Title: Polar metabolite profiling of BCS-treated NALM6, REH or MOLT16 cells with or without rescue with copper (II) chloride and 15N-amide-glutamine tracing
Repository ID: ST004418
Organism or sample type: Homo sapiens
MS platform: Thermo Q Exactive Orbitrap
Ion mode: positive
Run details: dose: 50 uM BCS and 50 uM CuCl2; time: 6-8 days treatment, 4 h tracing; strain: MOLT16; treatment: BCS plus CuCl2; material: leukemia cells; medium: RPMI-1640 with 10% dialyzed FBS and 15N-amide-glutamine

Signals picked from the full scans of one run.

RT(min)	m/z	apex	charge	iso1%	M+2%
9.22	120.045	1.5e5	-	-	-
9.22	190.050	1.4e5	-	-	-
9.22	290.240	1.1e5	-	-	-
9.25	148.086	4.0e5	-	-	-
9.25	100.039	3.0e5	-	-	-
9.25	351.054	2.7e5	-	-	-
9.25	199.119	2.1e5	-	-	-
9.25	108.056	1.1e5	-	-	-
9.27	98.048	6.5e5	-	-	-
9.27	72.068	6.4e5	-	-	-
9.27	375.039	4.0e5	-	-	-
9.27	130.043	4.0e5	-	-	-
9.27	237.006	3.9e5	-	-	-
9.27	159.029	3.0e5	-	-	-
9.27	130.090	2.5e5	-	-	-
9.27	376.067	2.4e5	-	-	-
9.27	270.053	2.3e5	-	-	-
9.27	312.003	2.2e5	-	-	-
9.27	85.041	2.2e5	-	-	-
9.27	377.050	1.8e5	-	-	-
9.27	289.102	1.7e5	-	-	-
9.27	136.051	1.4e5	-	-	-
9.27	429.999	1.4e5	-	-	-
9.27	447.974	1.2e5	-	-	-
9.27	247.129	1.2e5	-	-	-
9.30	99.068	8.0e5	-	-	-
9.30	114.066	7.1e5	-	-	-
9.30	97.064	6.6e5	-	-	-
9.30	473.119	6.5e5	-	-	-
9.30	112.051	5.7e5	-	-	-
9.30	195.136	5.3e5	-	-	-
9.30	96.056	4.5e5	-	-	-
9.30	551.074	3.9e5	-	-	-
9.30	96.068	3.7e5	-	-	-
9.30	71.060	3.3e5	-	-	-
9.30	111.079	3.0e5	-	-	-
9.30	379.086	2.8e5	-	-	-
9.32	230.065	6.6e5	-	-	-
9.32	493.111	6.4e5	-	-	-
9.32	373.036	3.2e5	-	-	-
9.32	277.102	2.9e5	-	-	-
9.32	393.081	2.7e5	-	-	-
9.32	124.098	2.5e5	-	-	-
9.32	245.113	2.3e5	-	-	-
9.32	243.097	2.1e5	-	-	-
9.32	370.096	1.5e5	-	-	-
9.32	274.092	1.1e5	-	-	-
9.35	202.071	4.2e5	-	-	-
9.35	246.097	3.5e5	-	-	-
9.35	286.102	3.5e5	-	-	-
9.35	365.104	3.1e5	-	-	-
9.35	313.011	2.8e5	-	-	-
9.35	159.077	2.5e5	-	-	-
9.35	216.050	2.1e5	-	-	-
9.35	492.114	2.1e5	-	-	-
9.35	360.148	2.1e5	-	-	-
9.35	384.076	2.0e5	-	-	-
9.35	399.032	1.5e5	-	-	-
9.35	199.145	1.1e5	-	-	-
9.35	375.051	1.1e5	-	-	-
9.35	152.017	9.9e4	-	-	-
9.37	119.082	9.0e5	-	-	-
9.37	88.039	7.2e5	-	-	-
9.37	113.107	6.7e5	-	-	-
9.37	74.024	5.6e5	-	-	-
9.37	148.086	3.1e5	-	-	-
9.37	157.061	3.1e5	-	-	-
9.37	82.065	1.2e5	-	-	-
9.37	411.104	1.1e5	-	-	-
9.40	90.055	7.0e5	-	-	-
9.40	136.087	5.7e5	-	-	-
9.40	259.092	3.9e5	-	-	-
9.40	255.016	3.0e5	-	-	-
9.40	276.997	2.9e5	-	-	-
9.40	243.060	2.3e5	-	-	-
9.40	416.059	2.1e5	-	-	-
9.40	97.029	1.3e5	-	-	-
9.40	230.027	1.1e5	-	-	-
9.40	164.093	1.1e5	-	-	-
9.42	234.060	5.3e5	-	-	-
9.42	136.039	4.0e5	-	-	-
9.42	361.182	3.3e5	-	-	-
9.42	227.066	3.0e5	-	-	-
9.42	197.056	2.8e5	-	-	-
9.42	188.056	2.8e5	-	-	-
9.42	80.050	2.3e5	-	-	-
9.42	367.003	2.1e5	-	-	-
9.42	291.081	2.0e5	-	-	-
9.42	246.060	1.8e5	-	-	-
9.42	320.060	1.8e5	-	-	-
9.42	220.045	1.2e5	-	-	-
9.42	175.090	8.8e4	-	-	-
9.47	178.071	4.3e5	-	-	-
9.47	91.050	1.6e5	-	-	-
9.47	132.102	1.4e5	-	-	-
9.49	239.066	7.3e5	-	-	-
9.49	232.042	4.5e5	-	-	-
9.49	196.082	2.2e5	-	-	-
9.49	258.060	1.4e5	-	-	-
9.52	382.041	8.4e5	-	-	-
